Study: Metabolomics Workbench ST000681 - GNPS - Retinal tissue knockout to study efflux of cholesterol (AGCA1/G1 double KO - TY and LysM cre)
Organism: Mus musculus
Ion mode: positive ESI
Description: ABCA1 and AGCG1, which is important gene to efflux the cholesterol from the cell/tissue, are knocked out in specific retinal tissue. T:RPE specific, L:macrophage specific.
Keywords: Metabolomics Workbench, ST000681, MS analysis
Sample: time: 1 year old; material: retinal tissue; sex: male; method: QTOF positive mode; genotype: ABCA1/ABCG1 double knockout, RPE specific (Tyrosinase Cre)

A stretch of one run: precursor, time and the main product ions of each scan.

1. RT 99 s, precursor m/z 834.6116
133.0860 4
177.1128 4
547.3311 8
591.3549 13
635.3828 8
717.4118 6
746.5599 56
790.5881 100
834.6122 81

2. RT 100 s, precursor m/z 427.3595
133.0858 8
177.1117 6
195.1228 3
239.1487 100
314.3407 29
367.1939 61
368.1931 3
407.2517 5
407.2737 2
407.3357 55
424.2905 2
424.3628 89
427.3622 49

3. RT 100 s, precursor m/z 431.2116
59.0650 3
140.9851 3
177.1133 3
225.0430 4
225.0657 5
239.1492 60
314.3425 19
367.1919 100
368.1940 6
407.1912 2
407.2537 2
407.3383 39
424.3631 71
427.1372 4
427.2144 3
427.2856 7
427.3590 72
431.2106 63

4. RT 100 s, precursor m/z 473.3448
59.0632 15
161.0984 1
225.0426 2
239.1484 8
314.3388 3
367.1943 17
368.1929 1
373.2140 2
407.3362 8
424.3622 13
427.1439 1
427.2367 1
427.3079 1
427.3589 12
431.2073 23
431.2704 1
431.3240 4
473.3438 100

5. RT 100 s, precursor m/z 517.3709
124.9998 2
184.0724 79
473.2619 4
473.3416 22
492.3429 5
510.3541 100
517.3696 69

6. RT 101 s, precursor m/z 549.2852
59.0639 8
184.0728 50
473.3383 3
504.3429 7
510.3543 14
517.3693 22
522.3529 100
549.2819 31

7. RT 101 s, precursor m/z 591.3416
59.0630 6
119.0870 3
149.0235 12
205.0852 11
271.1377 3
279.1584 21
289.1511 3
371.2245 26
421.2001 6
423.2183 9
522.3568 15
539.4177 11
549.2882 11
549.3279 3
556.4396 100
557.2938 34
574.3206 16
591.3450 37

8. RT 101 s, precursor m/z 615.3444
59.0630 18
149.0228 4
205.0841 7
279.1625 17
371.2310 18
421.2007 6
423.2145 4
522.3573 15
533.3474 5
539.4069 9
549.2830 7
556.4396 100
557.2920 31
574.3028 6
574.3273 5
591.3427 50
591.3872 6
615.3447 73

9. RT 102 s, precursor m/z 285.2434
57.0751 16
59.0588 11
59.0670 6
69.0746 6
97.0949 14
109.0660 8
120.9655 24
121.0162 56
123.0789 16
127.0731 8
137.0042 17
137.0124 8
142.0951 9
155.0208 18
171.0142 85
173.0437 38
237.0981 100
271.2215 59

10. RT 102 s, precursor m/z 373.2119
59.0618 3
134.0663 6
135.1145 5
171.0138 5
205.1242 3
223.2005 3
252.2674 7
264.2675 5
282.2801 61
283.2626 19
284.2628 9
285.1265 5
285.1601 5
285.2198 13
300.1666 8
300.2891 14
303.1826 7
373.2108 100

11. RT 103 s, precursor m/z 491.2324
147.0191 2
165.0301 10
183.0422 15
229.0018 35
379.1109 11
412.2706 2
416.2159 2
417.1604 3
429.3152 28
435.1681 100
477.2177 27
489.3148 98
491.2316 15

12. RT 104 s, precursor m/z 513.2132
133.0862 7
177.1098 3
184.0730 14
250.9850 5
327.2010 11
328.2077 10
429.3225 2
433.2727 6
435.1685 8
436.1711 3
457.1516 36
475.2982 2
478.3324 4
489.3198 8
492.3450 100
496.3362 52
496.3934 7
513.2139 18
